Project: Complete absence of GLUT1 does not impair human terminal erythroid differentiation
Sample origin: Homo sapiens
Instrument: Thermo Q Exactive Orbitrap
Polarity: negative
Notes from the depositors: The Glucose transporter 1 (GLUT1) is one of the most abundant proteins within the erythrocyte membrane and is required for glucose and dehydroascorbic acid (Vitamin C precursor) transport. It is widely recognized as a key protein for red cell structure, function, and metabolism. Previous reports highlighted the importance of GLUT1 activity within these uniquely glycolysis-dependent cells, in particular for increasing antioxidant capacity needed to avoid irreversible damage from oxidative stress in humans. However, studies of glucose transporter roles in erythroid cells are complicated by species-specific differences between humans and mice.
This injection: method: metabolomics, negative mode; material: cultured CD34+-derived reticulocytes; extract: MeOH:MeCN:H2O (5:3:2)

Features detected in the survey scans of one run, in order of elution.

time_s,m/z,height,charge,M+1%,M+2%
100,129.0179,2.6e3,-,-,-
100,224.9381,2.5e3,-,-,-
100,228.2045,2.4e3,-,-,-
100,97.0392,2.1e3,-,-,-
100,120.9225,1.9e3,-,-,-
100,130.0496,1.9e3,-,-,-
100,186.9527,1.9e3,-,-,-
100,180.8586,1.5e3,-,-,-
100,116.9478,1.4e3,-,-,-
100,202.9867,5.4e4,1,6,-
100,234.9755,1.7e4,-,-,-
100,235.9734,6.3e3,-,-,-
100,68.9942,5.1e3,-,-,-
100,254.9972,4.4e3,-,-,-
100,145.9989,4.3e3,-,-,-
100,168.9984,3.8e3,-,-,-
100,91.9299,3.7e3,-,-,-
100,596.1219,3.0e3,-,-,-
100,137.0344,3.0e3,-,-,-
100,82.0283,3.0e3,-,-,-
100,171.0265,2.8e3,-,-,-
100,729.1781,2.6e3,-,-,-
100,161.9125,2.4e3,-,-,-
100,88.0025,2.3e3,-,-,-
100,212.9862,2.2e3,-,-,-
100,274.9322,2.1e3,-,-,-
100,159.9810,2.0e3,-,-,-
100,274.9570,1.7e3,-,-,-
100,178.9649,1.5e3,-,-,-
101,174.9911,1.9e4,-,-,-
101,381.1069,1.7e4,-,-,-
101,204.1235,5.0e3,-,-,-
101,202.0255,4.0e3,-,-,-
101,162.9538,3.9e3,-,-,-
101,214.9481,3.9e3,-,-,-
101,192.9640,3.7e3,-,-,-
101,132.8666,3.7e3,-,-,-
101,196.9049,2.8e3,-,-,-
101,164.0343,2.6e3,-,-,-
101,217.1077,1.4e4,-,-,-
101,271.0701,1.2e4,-,-,-
101,210.0766,1.1e4,-,-,-
101,167.0704,9.3e3,-,-,-
101,165.0183,8.7e3,-,-,-
101,238.9125,7.0e3,-,-,-
101,181.0861,6.2e3,-,-,-
101,94.0283,3.6e3,-,-,-
101,197.0813,3.4e3,-,-,-
101,241.0385,2.5e3,-,-,-
102,238.0718,7.1e4,-,-,-
102,157.0859,5.4e4,1,9,-
102,317.1144,1.6e4,-,-,-
102,145.0858,1.4e4,-,-,-
102,227.0923,9.5e3,-,-,-
102,215.0920,5.7e3,-,-,-
102,273.1344,5.4e3,-,-,-
102,259.1187,3.9e3,-,-,-
102,144.1099,3.4e3,-,-,-
102,306.0767,5.9e4,1,11,-
102,231.1235,5.0e4,-,-,-
102,215.1284,2.9e4,-,-,-
102,183.1018,2.6e4,-,-,-
102,243.1236,1.1e4,-,-,-
102,362.1724,1.1e4,-,-,-
102,106.0396,1.1e4,-,-,-
102,287.1501,9.7e3,-,-,-
102,189.1125,7.5e3,-,-,-
102,241.1078,7.1e3,-,-,-
102,153.0910,6.6e3,-,-,-
102,510.1880,5.7e3,-,-,-
102,195.1021,5.4e3,-,-,-
102,299.1498,3.1e3,-,-,-
102,178.9480,3.0e3,-,-,-
103,182.0086,7.4e4,-,-,-
103,212.9787,7.1e4,-,-,-
103,208.0610,6.4e4,-,-,-
103,167.0191,6.4e4,-,-,-
103,164.0707,5.6e4,-,-,-
103,183.0039,5.1e4,-,-,-
103,214.1444,5.0e4,-,-,-
103,375.0309,4.8e4,-,-,-
103,146.9601,3.8e4,-,-,-
103,167.1067,3.7e4,-,-,-
103,130.9823,3.4e4,-,-,-
103,159.1016,3.4e4,-,-,-
103,255.1139,2.5e4,-,-,-
103,165.0547,2.2e4,-,-,-
103,213.1128,1.5e4,-,-,-
103,166.0499,1.3e4,-,-,-
103,225.1131,1.3e4,-,-,-
103,237.1126,9.8e3,-,-,-
103,229.1345,9.5e3,-,-,-
103,296.0446,7.3e3,-,-,-
103,138.0548,5.5e3,-,-,-
103,328.0587,4.5e3,-,-,-
103,150.9877,4.3e3,-,-,-
103,110.0233,4.0e3,-,-,-
103,345.1092,3.8e3,-,-,-
103,124.0391,3.8e3,-,-,-
103,156.0655,3.3e3,-,-,-
103,316.8902,2.8e3,-,-,-
103,142.9237,2.8e3,-,-,-
103,229.1442,4.4e4,-,-,-
103,211.0971,2.8e4,-,-,-
103,177.0912,2.4e4,-,-,-
103,289.0695,2.3e4,-,-,-
103,191.1070,2.1e4,-,-,-
103,168.1020,1.4e4,-,-,-
103,301.1657,1.4e4,-,-,-
103,199.0969,1.2e4,-,-,-
103,173.9937,1.2e4,-,-,-
103,179.0706,1.0e4,-,-,-
103,257.1394,8.8e3,-,-,-
103,255.1234,8.3e3,-,-,-
103,269.1394,7.8e3,-,-,-
103,148.9176,6.9e3,-,-,-
103,168.0188,6.8e3,-,-,-
103,200.1286,6.6e3,-,-,-
103,271.1553,6.4e3,-,-,-
103,139.1116,5.3e3,-,-,-
103,283.1550,4.9e3,-,-,-
103,87.0436,4.6e3,-,-,-
103,157.0496,3.0e3,-,-,-
103,173.9969,2.7e3,-,-,-
104,197.0197,5.1e4,-,-,-
104,227.1285,2.7e4,-,-,-
104,149.0597,2.0e4,-,-,-
104,127.1115,9.4e3,-,-,-
104,164.9619,3.3e3,-,-,-
104,158.9774,7.4e4,1,13,-
104,173.1174,4.9e4,1,10,-
104,225.0073,3.9e4,-,-,-
104,228.1602,3.5e4,-,-,-
104,315.1817,2.2e4,-,-,-
104,247.1369,1.7e4,-,-,-
104,239.1287,1.4e4,-,-,-
104,96.9586,1.1e4,-,-,-
104,195.1384,9.4e3,-,-,-
104,335.1017,9.2e3,-,-,-
104,149.9357,8.5e3,-,-,-
104,141.1273,6.5e3,-,-,-
104,183.1382,6.4e3,-,-,-
104,226.9656,6.0e3,-,-,-
104,226.0067,5.4e3,-,-,-
104,194.9235,5.1e3,-,-,-
104,162.9642,5.0e3,-,-,-
104,131.9831,5.0e3,-,-,-
104,285.1342,4.1e3,-,-,-
104,278.1842,3.8e3,-,-,-
105,185.1175,7.0e4,1,10,-
105,243.1600,4.3e4,-,-,-
105,187.0091,4.2e4,-,-,-
105,187.1331,3.6e4,1,14,-
105,253.1444,2.5e4,-,-,-
105,226.9942,2.5e4,-,-,-
105,224.0924,2.1e4,-,-,-
105,225.1492,1.7e4,-,-,-
105,197.1177,1.6e4,-,-,-
105,76.9685,1.6e4,-,-,-
105,90.9320,1.3e4,-,-,-
105,146.9222,1.3e4,-,-,-
105,208.9604,1.2e4,-,-,-
105,192.9282,1.1e4,-,-,-
105,309.1710,9.7e3,-,-,-
105,197.1539,8.0e3,-,-,-
105,164.9263,7.7e3,-,-,-
105,240.9814,7.6e3,-,-,-
105,208.9394,7.4e3,-,-,-
105,193.9260,6.4e3,-,-,-
105,129.0030,6.4e3,-,-,-
105,257.1756,6.2e3,-,-,-
105,156.9200,6.1e3,-,-,-
105,253.1060,5.5e3,-,-,-
105,207.1385,5.1e3,-,-,-
105,161.0629,5.1e3,-,-,-
105,146.9958,4.9e3,-,-,-
105,242.9433,4.8e3,-,-,-
105,299.1866,4.4e3,-,-,-
105,136.9311,4.2e3,-,-,-
105,241.1443,4.8e4,1,17,-
105,84.9891,4.0e4,-,-,-
105,227.9895,3.5e4,-,-,-
105,519.1492,3.5e4,-,-,-
105,277.1446,3.1e4,-,-,-
105,414.2136,2.5e4,-,-,-
105,206.9439,1.6e4,-,-,-
105,157.0679,1.3e4,-,-,-
105,163.9515,9.0e3,-,-,-
105,206.8972,8.9e3,-,-,-
105,259.1551,8.5e3,-,-,-
105,223.1337,8.0e3,-,-,-
105,297.1707,7.5e3,-,-,-
105,127.0751,6.5e3,-,-,-
105,134.9718,5.5e3,-,-,-
105,209.1179,5.5e3,-,-,-
105,270.9749,4.7e3,-,-,-
105,226.9866,4.0e3,-,-,-
105,161.9345,3.2e3,-,-,-
106,327.1814,4.2e4,-,-,-
106,201.1125,4.1e4,-,-,-
106,162.9671,1.7e4,-,-,-
106,261.1527,1.1e4,-,-,-
106,155.1430,7.1e3,-,-,-
106,177.0944,6.5e3,-,-,-
106,295.1548,5.1e3,-,-,-
106,269.1016,4.9e3,-,-,-
106,129.0156,4.5e3,-,-,-
106,201.1489,2.9e4,-,-,-
106,255.0877,2.0e4,-,-,-
106,163.0754,1.1e4,-,-,-
106,267.1231,1.1e4,-,-,-
106,375.0406,9.4e3,-,-,-
106,325.1658,9.0e3,-,-,-
106,237.1496,8.5e3,-,-,-
106,279.1601,7.0e3,-,-,-
106,108.0440,6.4e3,-,-,-
106,169.1588,5.7e3,-,-,-
106,281.1391,4.5e3,-,-,-
107,297.0364,2.4e4,-,-,-
107,307.0527,2.4e4,1,20,-
107,118.9254,2.0e4,-,-,-
107,359.0110,1.1e4,-,-,-
107,329.0469,1.1e4,-,-,-
107,209.1540,1.1e4,-,-,-
107,255.1602,8.0e3,-,-,-
107,321.0684,7.3e3,-,-,-
107,380.0507,7.1e3,-,-,-
107,256.9593,6.2e3,-,-,-
107,148.9486,5.3e3,-,-,-
107,220.9651,4.6e3,-,-,-
107,269.1760,4.4e3,-,-,-
107,318.9798,6.7e4,-,-,-
107,199.1332,6.1e4,1,12,-
107,367.0318,3.9e4,1,17,-
107,353.0318,3.4e4,1,18,42
107,249.1529,2.8e4,-,-,-
107,249.1128,2.0e4,-,-,-
107,175.0786,1.7e4,-,-,-
107,92.9998,1.6e4,-,-,-
107,275.1687,8.8e3,-,-,-
107,176.9829,8.0e3,-,-,-
107,324.0552,7.6e3,-,-,-
107,363.0607,7.5e3,-,-,-
107,118.0397,5.4e3,-,-,-
107,311.1868,5.2e3,-,-,-
107,191.9455,4.6e3,-,-,-
107,154.9950,4.5e3,-,-,-
107,746.1376,4.1e3,-,-,-
108,94.9791,7.4e4,-,-,-
108,128.9582,4.3e4,-,-,-
108,300.0435,4.1e4,1,12,-
108,301.0409,3.6e4,-,-,-
108,261.0595,3.1e4,-,-,-
108,377.0218,2.0e4,1,22,-
108,381.0474,1.7e4,-,-,-
108,267.1603,1.7e4,-,-,-
108,177.0911,1.6e4,-,-,-
108,163.0785,1.5e4,-,-,-
108,276.0578,1.4e4,-,-,-
108,375.0526,1.2e4,-,-,-
108,164.0343,9.5e3,-,-,-
108,215.1645,9.3e3,-,-,-
108,109.0393,9.2e3,-,-,-
108,321.0261,8.8e3,-,-,-
108,357.0032,8.5e3,-,-,-
108,185.0810,8.1e3,-,-,-
108,389.0683,7.7e3,-,-,-
108,343.0623,7.5e3,-,-,-
108,389.0140,7.5e3,-,-,-
108,323.0391,7.0e3,-,-,-
108,207.9417,6.8e3,-,-,-
108,145.0314,6.4e3,-,-,-
108,435.0196,5.9e3,-,-,-
108,152.9381,5.7e3,-,-,-
108,106.9270,5.5e3,-,-,-
108,145.0607,5.4e3,-,-,-
108,96.9747,5.0e3,-,-,-
108,159.0288,4.9e3,-,-,-
108,148.9789,4.8e3,-,-,-
108,139.0752,4.5e3,-,-,-
108,596.1217,4.1e3,-,-,-
108,102.9320,3.7e3,-,-,-
108,115.9193,7.8e4,-,-,-
108,160.9532,6.8e4,-,-,-
108,287.0800,5.7e4,1,9,-
108,204.9434,4.7e4,-,-,-
108,174.9689,4.5e4,-,-,-
108,261.0255,4.5e4,1,16,-
108,146.9374,4.4e4,-,-,-
108,146.0235,4.2e4,-,-,-
108,321.0807,3.9e4,1,12,-
108,99.9242,3.8e4,-,-,-
108,190.9276,3.6e4,-,-,-
108,218.9590,3.3e4,-,-,-
108,447.1342,3.2e4,-,-,-
108,328.9737,3.1e4,-,-,-
108,160.9380,2.8e4,-,-,-
108,160.8409,2.3e4,-,-,-
108,157.0107,2.3e4,-,-,-
108,162.0185,2.2e4,-,-,-
108,444.1423,1.8e4,-,-,-
108,376.2258,1.7e4,-,-,-
108,144.9222,1.7e4,-,-,-
108,141.0908,1.3e4,-,-,-
108,262.0336,1.3e4,-,-,-
108,113.9875,1.2e4,-,-,-
108,162.9333,1.2e4,-,-,-
108,330.9722,1.1e4,-,-,-
108,278.0509,1.0e4,-,-,-
108,342.9982,9.5e3,-,-,-
108,322.0001,9.4e3,-,-,-
108,445.1379,9.3e3,-,-,-
108,342.0005,8.9e3,-,-,-
108,176.9491,8.4e3,-,-,-
108,355.0184,7.4e3,-,-,-
108,176.9694,7.3e3,-,-,-
108,248.9601,7.1e3,-,-,-
108,323.0301,6.9e3,-,-,-
108,208.9205,6.8e3,-,-,-
108,89.9242,5.4e3,-,-,-
108,408.9901,5.2e3,-,-,-
108,243.0708,5.0e3,-,-,-
108,332.9702,5.0e3,-,-,-
108,331.9723,4.9e3,-,-,-
108,281.0883,4.9e3,-,-,-
108,95.9787,4.5e3,-,-,-
109,92.9264,3.6e4,-,-,-
109,76.9686,3.2e4,-,-,-
109,310.1637,1.9e4,-,-,-
109,222.0655,1.3e4,-,-,-
109,152.9668,1.1e4,-,-,-
109,128.0033,9.9e3,-,-,-
109,171.0264,9.1e3,-,-,-
109,170.9433,5.4e3,-,-,-
109,87.0185,5.1e3,-,-,-
109,161.0992,7.2e4,1,8,-
109,286.0829,6.3e4,1,25,-
109,368.9766,5.6e4,-,-,-
109,87.0072,3.6e4,-,-,-
109,116.9710,3.5e4,-,-,-
109,135.0438,3.3e4,-,-,-
109,267.0726,2.9e4,-,-,-
109,142.9740,2.6e4,-,-,-
109,264.1582,1.4e4,-,-,-
109,223.0633,8.6e3,-,-,-
109,487.1481,7.5e3,-,-,-
109,108.9005,5.0e3,-,-,-
110,443.1415,7.2e4,-,-,-
110,194.9050,6.1e4,-,-,-
110,435.2024,4.2e4,-,-,-
110,329.2334,3.0e4,-,-,-
110,276.0539,2.3e4,-,-,-
110,104.9524,2.3e4,-,-,-
110,182.9877,2.2e4,-,-,-
110,301.0057,2.1e4,-,-,-
110,277.0155,2.0e4,-,-,-
110,287.0444,1.5e4,-,-,-
110,297.0651,1.5e4,-,-,-
110,137.0231,1.3e4,-,-,-
110,118.9681,1.1e4,-,-,-
110,329.1090,1.1e4,-,-,-
110,209.0038,9.2e3,-,-,-
110,222.0706,8.4e3,-,-,-
110,262.9760,8.3e3,-,-,-
110,503.1086,8.1e3,-,-,-
110,279.0128,7.2e3,-,-,-
110,85.0279,6.8e3,-,-,-
110,612.2607,4.9e3,-,-,-
110,144.1099,4.6e3,-,-,-
110,554.3464,5.3e4,1,29,-
110,150.0080,3.1e4,-,-,-
110,205.1066,2.8e4,-,-,-
110,530.3018,2.4e4,1,24,27
110,213.0551,2.3e4,-,-,-
110,75.0072,2.3e4,-,-,-
110,194.9879,2.1e4,-,-,-
110,180.9721,1.9e4,-,-,-
110,233.0279,1.8e4,-,-,-
110,212.0451,1.8e4,-,-,-
110,213.0425,1.6e4,-,-,-
110,128.0339,1.6e4,-,-,-
110,131.0700,1.6e4,-,-,-
110,74.9893,1.6e4,-,-,-
110,174.8862,1.6e4,-,-,-
110,302.0733,1.6e4,-,-,-
110,151.0052,1.6e4,-,-,-
110,480.3094,1.5e4,-,-,-
110,226.0604,1.3e4,-,-,-
110,154.9462,1.2e4,-,-,-
110,103.0386,1.2e4,-,-,-
110,179.0551,1.1e4,-,-,-
110,213.1854,8.0e3,-,-,-
110,162.0549,7.8e3,-,-,-
110,240.0640,7.4e3,-,-,-
110,216.0127,7.2e3,-,-,-
110,351.0723,6.6e3,-,-,-
110,163.0390,5.1e3,-,-,-
110,112.0389,4.5e3,-,-,-
110,303.1997,4.1e3,-,-,-
111,225.0072,4.8e4,-,-,-
